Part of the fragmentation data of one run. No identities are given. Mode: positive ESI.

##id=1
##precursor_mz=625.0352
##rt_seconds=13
peak, m/e, height
1, 331.954, 22
2, 351.961, 21
3, 393.970, 37
4, 413.976, 22
5, 415.973, 25
6, 455.985, 36
7, 475.993, 30
8, 477.988, 78
9, 540.005, 135
10, 541.008, 34
11, 558.016, 48
12, 622.029, 1000
13, 623.030, 347

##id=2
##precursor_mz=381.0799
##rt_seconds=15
peak, m/e, height
1, 86.101, 79
2, 89.096, 61
3, 112.896, 185
4, 114.894, 117
5, 118.091, 64
6, 143.100, 65
7, 164.112, 62
8, 174.895, 123
9, 180.905, 81
10, 182.914, 73
11, 185.954, 78
12, 186.918, 74
13, 196.880, 192
14, 198.874, 69
15, 203.054, 98
16, 212.853, 1000
17, 214.849, 254
18, 245.960, 68

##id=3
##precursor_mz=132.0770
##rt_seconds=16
peak, m/e, height
1, 82.066, 55
2, 85.053, 60
3, 90.046, 47
4, 92.900, 52
5, 100.076, 1000
6, 101.081, 189
7, 102.091, 33
8, 114.064, 32
9, 114.090, 63
10, 115.098, 86
11, 115.960, 33
12, 118.922, 40
13, 130.066, 49
14, 130.123, 182

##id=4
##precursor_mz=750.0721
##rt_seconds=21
peak, m/e, height
1, 126.077, 31
2, 129.053, 1000
3, 130.055, 163
4, 131.057, 50
5, 132.102, 109
6, 181.047, 40
7, 291.071, 26
8, 360.877, 26
9, 364.045, 27
10, 389.995, 27
11, 461.838, 27
12, 463.754, 29
13, 603.041, 35
14, 606.843, 30
15, 622.033, 35
16, 644.007, 194
17, 645.019, 47
18, 729.955, 27

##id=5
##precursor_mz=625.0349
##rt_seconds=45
peak, m/e, height
1, 331.953, 28
2, 393.970, 52
3, 413.974, 30
4, 415.971, 24
5, 455.987, 36
6, 475.992, 42
7, 477.988, 66
8, 540.005, 149
9, 541.008, 34
10, 558.014, 47
11, 622.028, 1000
12, 623.031, 334

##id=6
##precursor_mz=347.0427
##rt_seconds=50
peak, m/e, height
1, 138.985, 645
2, 140.999, 134
3, 154.980, 189
4, 156.995, 1000
5, 157.997, 141
6, 159.009, 202
7, 172.991, 220
8, 175.007, 411
9, 199.991, 146
10, 200.985, 343
11, 218.996, 439
12, 223.042, 191
13, 239.042, 152
14, 241.054, 517
15, 249.020, 374
16, 260.992, 377
17, 267.036, 213
18, 285.042, 286

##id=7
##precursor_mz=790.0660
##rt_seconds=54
peak, m/e, height
1, 111.042, 56
2, 112.051, 45
3, 169.048, 558
4, 170.051, 47
5, 193.039, 49
6, 468.846, 46
7, 488.901, 45
8, 509.417, 62
9, 518.386, 52
10, 566.920, 46
11, 570.828, 49
12, 620.886, 48
13, 627.448, 57
14, 643.940, 49
15, 644.009, 1000
16, 645.007, 185
17, 686.927, 51
18, 768.492, 48

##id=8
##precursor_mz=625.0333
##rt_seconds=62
peak, m/e, height
1, 331.954, 23
2, 393.970, 37
3, 413.976, 26
4, 455.988, 36
5, 475.993, 31
6, 477.989, 62
7, 540.005, 133
8, 541.007, 45
9, 558.017, 46
10, 622.028, 1000
11, 623.031, 323

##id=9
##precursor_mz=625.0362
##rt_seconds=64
peak, m/e, height
1, 289.943, 22
2, 331.955, 32
3, 351.960, 22
4, 393.971, 38
5, 413.975, 22
6, 415.975, 25
7, 455.986, 36
8, 475.990, 32
9, 477.988, 56
10, 540.005, 137
11, 541.007, 41
12, 558.014, 41
13, 622.029, 1000
14, 623.031, 334

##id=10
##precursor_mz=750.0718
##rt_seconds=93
peak, m/e, height
1, 129.052, 1000
2, 130.052, 58
3, 158.083, 52
4, 490.842, 53
5, 502.838, 46
6, 541.003, 49
7, 582.160, 49
8, 590.426, 41
9, 594.777, 41
10, 602.006, 105
11, 621.149, 41
12, 644.015, 77
13, 654.812, 42
14, 686.693, 42
15, 691.118, 47
16, 705.986, 130
17, 709.914, 44
18, 729.935, 42

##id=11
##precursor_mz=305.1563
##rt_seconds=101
peak, m/e, height
1, 155.968, 96
2, 161.062, 139
3, 194.945, 110
4, 198.889, 101
5, 202.899, 83
6, 206.892, 106
7, 210.990, 97
8, 218.892, 76
9, 224.913, 96
10, 227.895, 85
11, 248.875, 103
12, 252.902, 86
13, 257.906, 92
14, 259.025, 86
15, 266.947, 90
16, 272.882, 92
17, 280.891, 92
18, 305.156, 1000

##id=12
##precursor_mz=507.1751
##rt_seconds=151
peak, m/e, height
1, 145.018, 100
2, 163.028, 142
3, 181.039, 35
4, 255.055, 35
5, 273.065, 1000
6, 274.068, 108
7, 291.076, 515
8, 292.078, 69

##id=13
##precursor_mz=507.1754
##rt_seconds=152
peak, m/e, height
1, 145.018, 112
2, 163.028, 95
3, 181.039, 32
4, 255.054, 33
5, 273.066, 1000
6, 274.068, 99
7, 291.076, 491
8, 292.079, 55

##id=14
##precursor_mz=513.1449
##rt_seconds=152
peak, m/e, height
1, 151.035, 67
2, 168.999, 37
3, 173.081, 160
4, 187.009, 84
5, 213.024, 137
6, 235.045, 52
7, 253.056, 126
8, 255.055, 107
9, 256.054, 85
10, 257.051, 1000
11, 258.052, 145
12, 259.049, 77
13, 259.076, 125
14, 277.058, 41
15, 279.082, 544
16, 280.084, 73
17, 323.097, 42
18, 385.097, 160

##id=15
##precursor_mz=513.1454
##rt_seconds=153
peak, m/e, height
1, 151.035, 60
2, 168.999, 36
3, 173.081, 180
4, 187.009, 76
5, 213.024, 138
6, 235.045, 56
7, 253.056, 128
8, 255.055, 95
9, 256.054, 92
10, 257.051, 1000
11, 257.101, 35
12, 258.052, 155
13, 259.049, 65
14, 259.076, 114
15, 279.082, 529
16, 280.084, 50
17, 385.098, 125
18, 386.100, 29

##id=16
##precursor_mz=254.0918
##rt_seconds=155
peak, m/e, height
1, 83.050, 135
2, 100.991, 286
3, 101.060, 482
4, 111.044, 848
5, 112.048, 161
6, 113.059, 105
7, 119.001, 130
8, 127.077, 93
9, 129.056, 121
10, 145.017, 347
11, 155.071, 884
12, 156.074, 166
13, 163.028, 316
14, 173.081, 1000
15, 174.084, 170
16, 181.038, 93
17, 217.108, 224
18, 218.110, 83

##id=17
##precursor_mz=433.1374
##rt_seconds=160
peak, m/e, height
1, 100.990, 51
2, 145.017, 280
3, 145.068, 20
4, 146.018, 29
5, 163.029, 209
6, 167.012, 25
7, 181.038, 68
8, 183.999, 21
9, 205.046, 24
10, 208.046, 20
11, 217.038, 21
12, 247.089, 29
13, 255.057, 49
14, 256.049, 21
15, 273.065, 1000
16, 274.070, 109
17, 291.075, 428
18, 292.078, 86

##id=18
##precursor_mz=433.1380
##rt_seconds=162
peak, m/e, height
1, 100.993, 103
2, 134.996, 28
3, 145.018, 263
4, 163.029, 187
5, 169.054, 28
6, 181.039, 134
7, 205.041, 36
8, 207.072, 26
9, 236.120, 31
10, 255.057, 50
11, 273.065, 1000
12, 274.069, 70
13, 275.067, 51
14, 289.029, 29
15, 291.076, 468
16, 292.081, 54
17, 293.042, 28
18, 364.042, 26

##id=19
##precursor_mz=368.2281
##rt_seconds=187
peak, m/e, height
1, 155.029, 186
2, 155.070, 1000
3, 163.052, 197
4, 171.069, 195
5, 173.038, 164
6, 173.082, 599
7, 174.085, 339
8, 187.053, 170
9, 191.064, 181
10, 193.065, 161
11, 197.040, 172
12, 217.106, 775
13, 219.079, 303
14, 237.091, 356
15, 259.076, 710
16, 261.072, 184
17, 347.131, 765
18, 348.130, 190

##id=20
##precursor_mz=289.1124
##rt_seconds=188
peak, m/e, height
1, 100.991, 329
2, 111.045, 66
3, 115.040, 66
4, 119.001, 99
5, 124.046, 154
6, 126.044, 138
7, 133.052, 72
8, 145.017, 583
9, 146.041, 96
10, 146.059, 80
11, 159.067, 144
12, 163.028, 625
13, 181.039, 111
14, 181.063, 1000
15, 182.063, 90
16, 255.053, 70
17, 257.050, 75
18, 273.064, 238

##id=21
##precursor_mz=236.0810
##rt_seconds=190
peak, m/e, height
1, 75.017, 172
2, 83.049, 205
3, 100.991, 188
4, 101.058, 218
5, 111.044, 733
6, 112.048, 234
7, 113.060, 148
8, 139.009, 187
9, 155.070, 1000
10, 156.076, 251
11, 159.028, 180
12, 169.019, 159
13, 173.080, 834
14, 174.085, 205
15, 193.019, 182
16, 211.027, 159
17, 211.059, 190
18, 217.109, 228

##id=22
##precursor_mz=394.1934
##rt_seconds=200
peak, m/e, height
1, 144.046, 107
2, 145.018, 97
3, 153.049, 314
4, 163.027, 139
5, 181.038, 75
6, 194.067, 69
7, 213.111, 169
8, 235.051, 86
9, 255.055, 239
10, 257.136, 322
11, 258.140, 90
12, 268.107, 860
13, 273.063, 286
14, 287.081, 91
15, 291.076, 108
16, 303.051, 70
17, 305.089, 85
18, 394.194, 1000

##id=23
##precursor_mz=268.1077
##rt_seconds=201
peak, m/e, height
1, 83.050, 205
2, 99.080, 169
3, 100.991, 228
4, 111.045, 1000
5, 115.076, 697
6, 143.069, 170
7, 145.017, 365
8, 155.071, 756
9, 163.028, 369
10, 167.001, 218
11, 173.081, 243
12, 181.040, 166
13, 185.012, 170
14, 187.098, 293
15, 199.027, 223
16, 217.039, 227
17, 235.050, 168
18, 255.055, 172

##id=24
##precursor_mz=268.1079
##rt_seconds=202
peak, m/e, height
1, 83.051, 108
2, 97.066, 108
3, 99.079, 138
4, 100.991, 173
5, 111.044, 1000
6, 115.076, 685
7, 118.027, 119
8, 143.069, 121
9, 145.017, 341
10, 155.071, 420
11, 163.029, 261
12, 167.001, 168
13, 173.081, 187
14, 185.013, 189
15, 187.097, 141
16, 199.027, 116
17, 217.038, 133
18, 255.054, 155

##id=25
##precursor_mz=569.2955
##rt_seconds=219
peak, m/e, height
1, 103.076, 7
2, 239.091, 5
3, 389.213, 13
4, 403.123, 5
5, 421.131, 6
6, 432.840, 5
7, 433.241, 23
8, 434.247, 6
9, 435.247, 5
10, 475.985, 6
11, 565.290, 6
12, 566.284, 162
13, 566.402, 5
14, 567.287, 79
15, 569.296, 1000

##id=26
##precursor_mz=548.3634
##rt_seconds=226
peak, m/e, height
1, 101.063, 209
2, 103.074, 785
3, 111.044, 257
4, 113.058, 190
5, 117.091, 260
6, 147.079, 185
7, 147.099, 279
8, 172.102, 274
9, 236.078, 236
10, 239.086, 225
11, 257.098, 941
12, 309.037, 271
13, 313.126, 1000
14, 337.057, 236
15, 369.700, 193
16, 378.065, 190
17, 479.052, 190
18, 548.366, 665

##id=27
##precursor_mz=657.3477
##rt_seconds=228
peak, m/e, height
1, 103.074, 22
2, 110.071, 16
3, 173.082, 17
4, 181.087, 13
5, 321.696, 15
6, 386.942, 14
7, 401.113, 15
8, 503.297, 15
9, 521.298, 26
10, 603.864, 15
11, 622.030, 19
12, 642.764, 14
13, 653.251, 20
14, 653.329, 39
15, 654.337, 551
16, 654.484, 15
17, 655.340, 267
18, 657.348, 1000

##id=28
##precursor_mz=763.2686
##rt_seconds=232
peak, m/e, height
1, 273.065, 241
2, 274.067, 37
3, 291.076, 171
4, 292.078, 27
5, 401.112, 1000
6, 402.115, 186
7, 403.117, 40

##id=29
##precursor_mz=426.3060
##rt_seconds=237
peak, m/e, height
1, 111.045, 184
2, 112.049, 63
3, 155.070, 430
4, 156.074, 47
5, 168.055, 54
6, 173.081, 948
7, 174.085, 122
8, 187.097, 89
9, 195.061, 34
10, 199.095, 33
11, 217.107, 198
12, 239.088, 32
13, 257.100, 1000
14, 261.134, 168
15, 283.116, 360
16, 301.127, 36
17, 389.180, 73
18, 390.182, 42

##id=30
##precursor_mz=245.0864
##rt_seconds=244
peak, m/e, height
1, 87.045, 290
2, 100.991, 733
3, 111.042, 417
4, 119.001, 284
5, 124.048, 322
6, 133.051, 340
7, 137.014, 209
8, 141.021, 363
9, 145.019, 1000
10, 146.045, 244
11, 148.089, 190
12, 155.074, 322
13, 159.030, 265
14, 163.028, 808
15, 173.086, 190
16, 181.041, 480
17, 181.064, 207
18, 203.024, 286

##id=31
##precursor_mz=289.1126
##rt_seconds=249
peak, m/e, height
1, 100.992, 198
2, 111.045, 99
3, 119.002, 122
4, 142.983, 86
5, 145.018, 956
6, 145.050, 92
7, 146.021, 92
8, 151.008, 138
9, 155.069, 100
10, 163.028, 1000
11, 181.038, 254
12, 181.061, 295
13, 207.053, 166
14, 233.070, 88
15, 251.080, 864
16, 255.053, 307
17, 273.064, 429
18, 274.068, 96

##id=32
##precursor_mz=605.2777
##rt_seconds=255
peak, m/e, height
1, 103.076, 219
2, 104.079, 25
3, 107.070, 19
4, 111.045, 33
5, 147.102, 133
6, 155.070, 88
7, 173.081, 58
8, 191.128, 27
9, 217.108, 122
10, 218.112, 22
11, 219.076, 165
12, 220.080, 24
13, 235.154, 20
14, 261.133, 36
15, 281.113, 41
16, 325.138, 40
17, 341.215, 19
18, 605.278, 1000

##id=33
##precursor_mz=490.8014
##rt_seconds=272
peak, m/e, height
1, 100.048, 36
2, 103.075, 113
3, 111.044, 46
4, 113.060, 33
5, 147.101, 47
6, 155.073, 83
7, 156.075, 33
8, 173.081, 90
9, 177.112, 38
10, 217.105, 45
11, 277.089, 34
12, 363.200, 33
13, 407.222, 56
14, 447.256, 36
15, 451.249, 58
16, 487.212, 81
17, 488.217, 1000
18, 489.221, 381

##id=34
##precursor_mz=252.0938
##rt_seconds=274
peak, m/e, height
1, 100.992, 306
2, 111.043, 203
3, 123.012, 194
4, 141.024, 400
5, 145.017, 1000
6, 155.072, 152
7, 159.034, 451
8, 163.029, 823
9, 164.028, 181
10, 167.003, 382
11, 173.086, 168
12, 181.040, 314
13, 185.013, 469
14, 199.029, 343
15, 203.026, 290
16, 217.038, 462
17, 221.030, 180
18, 235.051, 432

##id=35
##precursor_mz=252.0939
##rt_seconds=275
peak, m/e, height
1, 100.992, 311
2, 111.044, 179
3, 119.003, 143
4, 123.009, 136
5, 139.007, 308
6, 141.023, 392
7, 145.016, 1000
8, 157.014, 238
9, 159.033, 329
10, 163.028, 587
11, 167.003, 482
12, 172.096, 134
13, 181.039, 171
14, 185.011, 265
15, 199.030, 398
16, 203.025, 176
17, 217.039, 464
18, 235.046, 176

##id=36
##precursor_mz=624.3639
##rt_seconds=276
peak, m/e, height
1, 331.953, 25
2, 393.970, 29
3, 413.976, 23
4, 455.986, 31
5, 475.994, 33
6, 477.989, 60
7, 540.004, 113
8, 541.008, 23
9, 558.016, 41
10, 622.029, 1000
11, 624.364, 60

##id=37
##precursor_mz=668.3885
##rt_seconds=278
peak, m/e, height
1, 97.026, 32
2, 133.087, 34
3, 172.094, 32
4, 173.080, 75
5, 199.091, 42
6, 200.104, 34
7, 213.108, 32
8, 227.118, 36
9, 261.130, 44
10, 274.019, 36
11, 284.189, 34
12, 373.183, 58
13, 540.002, 57
14, 551.225, 52
15, 566.320, 31
16, 622.026, 475
17, 623.028, 55
18, 668.388, 1000

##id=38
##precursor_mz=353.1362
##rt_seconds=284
peak, m/e, height
1, 111.045, 170
2, 145.018, 818
3, 155.070, 983
4, 163.027, 750
5, 173.081, 165
6, 181.036, 235
7, 181.061, 496
8, 214.084, 201
9, 230.136, 224
10, 239.090, 367
11, 251.080, 1000
12, 252.089, 176
13, 255.054, 233
14, 273.063, 967
15, 274.065, 196
16, 289.114, 299
17, 291.078, 348
18, 317.096, 146

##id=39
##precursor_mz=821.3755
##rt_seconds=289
peak, m/e, height
1, 86.061, 24
2, 143.029, 28
3, 155.071, 61
4, 173.084, 43
5, 219.073, 37
6, 239.086, 44
7, 257.050, 30
8, 261.135, 37
9, 281.117, 24
10, 325.140, 28
11, 429.776, 23
12, 439.075, 24
13, 537.960, 22
14, 600.902, 25
15, 714.525, 24
16, 734.323, 24
17, 805.547, 31
18, 821.379, 1000

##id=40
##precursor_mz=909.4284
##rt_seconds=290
peak, m/e, height
1, 87.053, 10
2, 111.046, 9
3, 155.073, 25
4, 157.095, 8
5, 173.082, 32
6, 174.088, 22
7, 217.108, 24
8, 261.132, 27
9, 262.138, 18
10, 389.182, 24
11, 390.184, 12
12, 391.184, 10
13, 433.207, 13
14, 478.233, 9
15, 746.224, 8
16, 905.465, 15
17, 907.496, 11
18, 909.429, 1000

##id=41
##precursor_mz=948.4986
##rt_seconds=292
peak, m/e, height
1, 111.043, 150
2, 155.071, 552
3, 173.081, 642
4, 174.084, 119
5, 217.108, 591
6, 261.132, 1000
7, 262.139, 245
8, 305.159, 123
9, 349.186, 132
10, 389.180, 694
11, 390.182, 188
12, 433.204, 202
13, 477.231, 241
14, 697.362, 137
15, 913.455, 154
16, 945.557, 203
17, 946.563, 123
18, 948.490, 355

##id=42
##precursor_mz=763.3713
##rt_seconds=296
peak, m/e, height
1, 133.084, 6
2, 155.070, 22
3, 156.075, 12
4, 173.081, 13
5, 174.082, 7
6, 217.109, 14
7, 261.134, 10
8, 262.137, 8
9, 263.143, 7
10, 389.182, 5
11, 391.184, 5
12, 434.211, 9
13, 655.345, 6
14, 743.396, 7
15, 759.418, 5
16, 760.418, 5
17, 763.371, 1000

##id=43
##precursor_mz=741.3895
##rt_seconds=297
peak, m/e, height
1, 89.059, 82
2, 111.044, 112
3, 155.070, 1000
4, 156.074, 93
5, 173.081, 575
6, 199.096, 194
7, 217.109, 339
8, 261.135, 324
9, 305.160, 86
10, 345.153, 94
11, 371.175, 76
12, 389.179, 231
13, 390.181, 95
14, 433.205, 185
15, 434.209, 95
16, 477.231, 228
17, 521.254, 75
18, 741.387, 95

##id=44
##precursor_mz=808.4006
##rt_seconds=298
peak, m/e, height
1, 90.067, 14
2, 103.078, 11
3, 133.089, 19
4, 155.071, 32
5, 156.068, 13
6, 177.115, 19
7, 182.051, 12
8, 218.103, 15
9, 254.099, 13
10, 277.204, 13
11, 305.156, 17
12, 391.185, 16
13, 567.290, 12
14, 622.034, 18
15, 657.985, 12
16, 787.414, 12
17, 804.463, 12
18, 808.400, 1000

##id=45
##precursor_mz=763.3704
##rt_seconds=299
peak, m/e, height
1, 117.093, 35
2, 140.072, 29
3, 142.943, 30
4, 155.073, 47
5, 261.144, 34
6, 263.137, 32
7, 289.036, 31
8, 324.878, 29
9, 389.182, 51
10, 394.847, 28
11, 406.988, 34
12, 434.211, 28
13, 488.870, 32
14, 521.555, 37
15, 616.846, 31
16, 667.649, 28
17, 760.430, 33
18, 763.371, 1000

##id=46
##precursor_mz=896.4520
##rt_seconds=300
peak, m/e, height
1, 110.065, 18
2, 133.087, 28
3, 134.096, 20
4, 155.069, 25
5, 172.113, 19
6, 173.076, 23
7, 173.097, 20
8, 174.079, 18
9, 254.112, 20
10, 261.126, 19
11, 262.138, 23
12, 265.173, 18
13, 479.953, 22
14, 523.262, 23
15, 583.922, 19
16, 659.205, 19
17, 875.472, 20
18, 896.452, 1000

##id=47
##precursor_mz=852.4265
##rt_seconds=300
peak, m/e, height
1, 89.061, 40
2, 90.065, 42
3, 129.105, 36
4, 155.069, 32
5, 172.098, 49
6, 217.107, 33
7, 377.184, 34
8, 522.977, 34
9, 547.270, 38
10, 551.075, 33
11, 555.911, 35
12, 567.294, 36
13, 623.018, 39
14, 680.958, 36
15, 694.436, 32
16, 706.654, 33
17, 848.462, 33
18, 852.424, 1000

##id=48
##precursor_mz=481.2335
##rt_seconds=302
peak, m/e, height
1, 89.030, 182
2, 111.043, 380
3, 112.045, 167
4, 127.079, 171
5, 155.069, 1000
6, 173.080, 449
7, 186.112, 320
8, 191.028, 167
9, 208.101, 291
10, 239.085, 267
11, 252.959, 196
12, 261.133, 173
13, 264.998, 171
14, 382.812, 156
15, 410.812, 196
16, 433.199, 153
17, 471.255, 240
18, 481.233, 638

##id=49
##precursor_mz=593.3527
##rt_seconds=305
peak, m/e, height
1, 125.061, 73
2, 147.100, 73
3, 173.081, 72
4, 180.937, 76
5, 196.962, 76
6, 211.097, 82
7, 254.121, 108
8, 257.852, 76
9, 262.148, 76
10, 301.167, 131
11, 315.048, 73
12, 319.169, 192
13, 363.200, 120
14, 498.443, 71
15, 527.288, 86
16, 591.288, 97
17, 591.805, 72
18, 593.352, 1000

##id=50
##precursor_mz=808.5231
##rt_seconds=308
peak, m/e, height
1, 103.074, 497
2, 133.084, 620
3, 147.102, 362
4, 172.102, 219
5, 177.113, 411
6, 185.090, 219
7, 191.126, 174
8, 309.193, 255
9, 359.206, 693
10, 447.258, 1000
11, 448.264, 247
12, 461.146, 174
13, 473.192, 177
14, 474.853, 159
15, 476.128, 161
16, 476.197, 172
17, 514.334, 193
18, 594.995, 172

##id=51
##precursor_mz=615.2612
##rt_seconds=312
peak, m/e, height
1, 103.075, 19
2, 132.056, 19
3, 149.074, 19
4, 291.067, 29
5, 336.953, 20
6, 355.118, 22
7, 373.852, 23
8, 383.680, 24
9, 401.169, 23
10, 428.919, 21
11, 450.483, 21
12, 491.287, 20
13, 513.041, 21
14, 558.021, 30
15, 573.686, 19
16, 611.918, 20
17, 613.304, 20
18, 615.262, 1000

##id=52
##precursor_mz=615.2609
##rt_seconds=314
peak, m/e, height
1, 125.098, 31
2, 172.040, 23
3, 172.100, 29
4, 173.082, 25
5, 186.065, 24
6, 239.099, 25
7, 240.108, 24
8, 309.987, 23
9, 316.203, 24
10, 319.176, 31
11, 328.857, 25
12, 407.233, 28
13, 408.952, 24
14, 487.222, 34
15, 512.086, 23
16, 562.711, 23
17, 564.783, 27
18, 615.261, 1000

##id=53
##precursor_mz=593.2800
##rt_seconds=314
peak, m/e, height
1, 111.046, 304
2, 115.075, 219
3, 129.051, 129
4, 143.071, 328
5, 155.071, 1000
6, 156.073, 205
7, 161.096, 173
8, 173.081, 649
9, 174.083, 161
10, 175.085, 146
11, 187.096, 670
12, 217.106, 450
13, 218.109, 153
14, 252.097, 125
15, 348.959, 126
16, 389.178, 192
17, 403.199, 199
18, 433.206, 226

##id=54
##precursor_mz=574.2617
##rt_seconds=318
peak, m/e, height
1, 101.058, 97
2, 103.075, 92
3, 111.044, 147
4, 113.062, 69
5, 147.102, 70
6, 155.070, 1000
7, 173.081, 574
8, 174.084, 88
9, 199.096, 107
10, 208.104, 205
11, 209.013, 77
12, 217.107, 388
13, 239.092, 96
14, 261.134, 247
15, 316.150, 78
16, 389.173, 92
17, 410.176, 84
18, 574.258, 513

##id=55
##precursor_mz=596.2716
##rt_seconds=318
peak, m/e, height
1, 100.051, 149
2, 101.061, 94
3, 111.044, 353
4, 137.057, 96
5, 155.071, 1000
6, 156.074, 240
7, 173.082, 966
8, 174.084, 148
9, 208.103, 266
10, 217.107, 620
11, 218.110, 121
12, 261.135, 264
13, 305.158, 134
14, 329.159, 98
15, 382.191, 98
16, 389.181, 113
17, 490.746, 106
18, 596.272, 975

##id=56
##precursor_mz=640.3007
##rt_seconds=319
peak, m/e, height
1, 111.044, 235
2, 127.075, 83
3, 133.085, 57
4, 155.071, 872
5, 156.073, 167
6, 173.082, 619
7, 174.082, 89
8, 199.095, 72
9, 208.102, 126
10, 217.108, 442
11, 218.111, 71
12, 261.133, 127
13, 273.064, 52
14, 318.167, 99
15, 389.180, 138
16, 433.208, 120
17, 477.233, 54
18, 640.297, 1000

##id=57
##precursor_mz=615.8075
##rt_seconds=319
peak, m/e, height
1, 111.044, 222
2, 129.053, 57
3, 155.071, 1000
4, 156.074, 85
5, 173.082, 604
6, 199.095, 86
7, 208.102, 213
8, 217.108, 358
9, 218.109, 74
10, 238.101, 53
11, 261.133, 214
12, 262.137, 62
13, 389.178, 86
14, 433.207, 66
15, 477.229, 56
16, 490.235, 55
17, 512.258, 72
18, 598.287, 54

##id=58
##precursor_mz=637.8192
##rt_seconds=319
peak, m/e, height
1, 111.044, 288
2, 127.074, 59
3, 155.071, 1000
4, 156.074, 109
5, 173.081, 795
6, 174.086, 83
7, 199.098, 73
8, 208.102, 91
9, 217.108, 393
10, 261.133, 300
11, 389.177, 109
12, 426.215, 116
13, 433.203, 151
14, 468.733, 64
15, 498.225, 80
16, 512.257, 67
17, 534.766, 77
18, 620.302, 58

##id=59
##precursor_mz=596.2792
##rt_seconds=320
peak, m/e, height
1, 100.056, 127
2, 101.060, 103
3, 111.045, 440
4, 129.058, 104
5, 155.070, 1000
6, 173.081, 832
7, 174.083, 189
8, 199.099, 190
9, 208.101, 220
10, 217.109, 493
11, 218.109, 134
12, 261.132, 189
13, 274.139, 88
14, 316.149, 100
15, 360.174, 89
16, 369.158, 93
17, 389.183, 155
18, 596.271, 456

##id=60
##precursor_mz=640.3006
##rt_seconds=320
peak, m/e, height
1, 89.062, 100
2, 100.051, 76
3, 101.060, 87
4, 111.045, 219
5, 129.053, 64
6, 133.091, 53
7, 155.072, 671
8, 173.081, 529
9, 199.096, 69
10, 208.102, 136
11, 217.108, 410
12, 261.132, 161
13, 336.147, 58
14, 389.183, 80
15, 433.206, 124
16, 512.245, 55
17, 638.392, 53
18, 640.295, 1000

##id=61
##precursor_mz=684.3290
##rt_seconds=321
peak, m/e, height
1, 111.044, 185
2, 127.074, 76
3, 155.071, 405
4, 156.075, 79
5, 173.080, 308
6, 174.081, 73
7, 177.109, 77
8, 208.104, 95
9, 217.106, 483
10, 218.112, 84
11, 261.134, 236
12, 262.139, 132
13, 282.121, 91
14, 389.179, 131
15, 404.194, 79
16, 433.208, 89
17, 513.266, 72
18, 684.323, 1000

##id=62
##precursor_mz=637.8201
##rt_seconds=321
peak, m/e, height
1, 111.044, 256
2, 133.089, 145
3, 151.039, 113
4, 155.072, 1000
5, 156.071, 213
6, 173.081, 560
7, 194.079, 119
8, 199.097, 160
9, 208.099, 178
10, 217.109, 533
11, 261.131, 433
12, 389.179, 234
13, 409.801, 118
14, 426.207, 133
15, 433.205, 142
16, 477.236, 119
17, 490.749, 144
18, 534.258, 134

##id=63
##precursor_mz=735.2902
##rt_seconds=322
peak, m/e, height
1, 89.060, 32
2, 111.048, 33
3, 155.068, 63
4, 172.098, 26
5, 211.135, 31
6, 217.111, 41
7, 261.133, 49
8, 309.858, 26
9, 428.236, 36
10, 453.811, 33
11, 503.476, 28
12, 523.264, 32
13, 573.191, 26
14, 617.883, 27
15, 629.327, 48
16, 632.573, 26
17, 714.222, 34
18, 735.295, 1000

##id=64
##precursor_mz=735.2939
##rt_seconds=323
peak, m/e, height
1, 87.095, 72
2, 90.027, 57
3, 113.106, 64
4, 133.086, 69
5, 137.058, 65
6, 160.044, 59
7, 172.094, 75
8, 199.097, 59
9, 205.100, 57
10, 382.054, 59
11, 396.041, 59
12, 402.800, 67
13, 440.885, 61
14, 554.825, 76
15, 622.020, 82
16, 692.303, 56
17, 732.692, 67
18, 735.291, 1000

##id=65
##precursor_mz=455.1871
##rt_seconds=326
peak, m/e, height
1, 101.059, 79
2, 106.060, 72
3, 109.097, 81
4, 169.098, 72
5, 172.096, 125
6, 228.971, 74
7, 232.126, 86
8, 239.091, 1000
9, 240.090, 162
10, 241.830, 73
11, 253.934, 74
12, 285.004, 78
13, 316.235, 74
14, 321.896, 73
15, 369.249, 74
16, 384.373, 72
17, 387.831, 82
18, 455.187, 490

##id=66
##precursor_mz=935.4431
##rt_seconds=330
peak, m/e, height
1, 111.045, 11
2, 155.072, 30
3, 173.080, 17
4, 217.107, 11
5, 218.112, 15
6, 261.132, 21
7, 305.162, 11
8, 349.196, 11
9, 389.187, 11
10, 434.212, 15
11, 478.286, 11
12, 605.284, 14
13, 606.288, 16
14, 738.339, 11
15, 914.468, 12
16, 915.460, 19
17, 931.491, 20
18, 935.444, 1000

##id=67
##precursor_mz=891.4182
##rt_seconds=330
peak, m/e, height
1, 155.070, 29
2, 156.076, 22
3, 173.080, 44
4, 174.090, 17
5, 217.108, 15
6, 239.089, 22
7, 254.102, 17
8, 258.028, 14
9, 268.122, 14
10, 389.175, 16
11, 579.740, 15
12, 622.039, 14
13, 664.934, 14
14, 744.568, 14
15, 793.763, 14
16, 815.446, 16
17, 888.473, 16
18, 891.417, 1000

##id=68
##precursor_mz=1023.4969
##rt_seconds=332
peak, m/e, height
1, 155.071, 78
2, 173.080, 54
3, 217.107, 50
4, 261.132, 48
5, 305.158, 28
6, 389.173, 34
7, 433.198, 44
8, 435.163, 25
9, 478.228, 27
10, 521.262, 29
11, 542.725, 27
12, 693.332, 26
13, 896.497, 24
14, 1019.531, 41
15, 1019.546, 36
16, 1020.547, 30
17, 1021.541, 27
18, 1023.495, 1000

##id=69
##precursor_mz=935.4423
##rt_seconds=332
peak, m/e, height
1, 155.070, 72
2, 173.077, 52
3, 257.099, 34
4, 354.964, 29
5, 438.229, 36
6, 477.240, 35
7, 479.229, 30
8, 558.854, 29
9, 575.268, 34
10, 613.281, 35
11, 619.955, 32
12, 630.694, 30
13, 664.919, 31
14, 808.402, 39
15, 824.453, 29
16, 925.777, 31
17, 932.499, 47
18, 935.446, 1000

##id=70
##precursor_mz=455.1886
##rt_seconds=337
peak, m/e, height
1, 97.068, 82
2, 107.967, 77
3, 123.121, 79
4, 124.085, 77
5, 136.075, 95
6, 141.069, 63
7, 172.097, 64
8, 234.208, 69
9, 239.090, 1000
10, 240.028, 72
11, 240.093, 132
12, 285.135, 62
13, 285.189, 71
14, 302.047, 84
15, 309.949, 78
16, 365.887, 70
17, 423.726, 62
18, 455.189, 482

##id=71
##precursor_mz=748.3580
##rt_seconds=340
peak, m/e, height
1, 111.046, 303
2, 129.053, 166
3, 133.088, 126
4, 155.071, 1000
5, 156.074, 200
6, 173.081, 910
7, 208.104, 267
8, 217.108, 746
9, 218.116, 186
10, 261.132, 330
11, 305.153, 128
12, 316.152, 179
13, 389.180, 184
14, 390.189, 115
15, 424.199, 109
16, 433.206, 322
17, 434.208, 157
18, 477.224, 161

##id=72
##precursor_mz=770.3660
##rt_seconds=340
peak, m/e, height
1, 111.044, 246
2, 155.071, 845
3, 156.072, 138
4, 172.099, 218
5, 173.082, 598
6, 199.095, 164
7, 208.104, 217
8, 217.108, 708
9, 218.113, 124
10, 261.134, 349
11, 262.132, 170
12, 345.153, 150
13, 389.180, 125
14, 433.208, 403
15, 642.316, 124
16, 737.826, 153
17, 768.862, 197
18, 770.362, 1000

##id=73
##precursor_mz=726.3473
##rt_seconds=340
peak, m/e, height
1, 111.045, 209
2, 127.076, 126
3, 137.061, 121
4, 155.070, 1000
5, 156.073, 184
6, 173.081, 738
7, 174.082, 118
8, 200.104, 113
9, 208.102, 215
10, 217.109, 634
11, 261.135, 327
12, 389.182, 239
13, 433.202, 272
14, 477.231, 138
15, 490.974, 110
16, 532.240, 129
17, 606.290, 116
18, 662.305, 112

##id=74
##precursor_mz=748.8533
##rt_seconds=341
peak, m/e, height
1, 89.060, 93
2, 103.080, 106
3, 111.045, 184
4, 112.052, 116
5, 129.053, 207
6, 155.071, 317
7, 156.076, 100
8, 173.081, 567
9, 217.109, 253
10, 347.183, 102
11, 389.175, 96
12, 407.237, 104
13, 433.202, 129
14, 477.236, 103
15, 643.993, 96
16, 685.371, 93
17, 745.853, 93
18, 748.844, 1000

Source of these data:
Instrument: maXis
Run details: run type: blank; method: C18 reversed phase, positive mode, LC-MS/MS, maXis Impact
Study: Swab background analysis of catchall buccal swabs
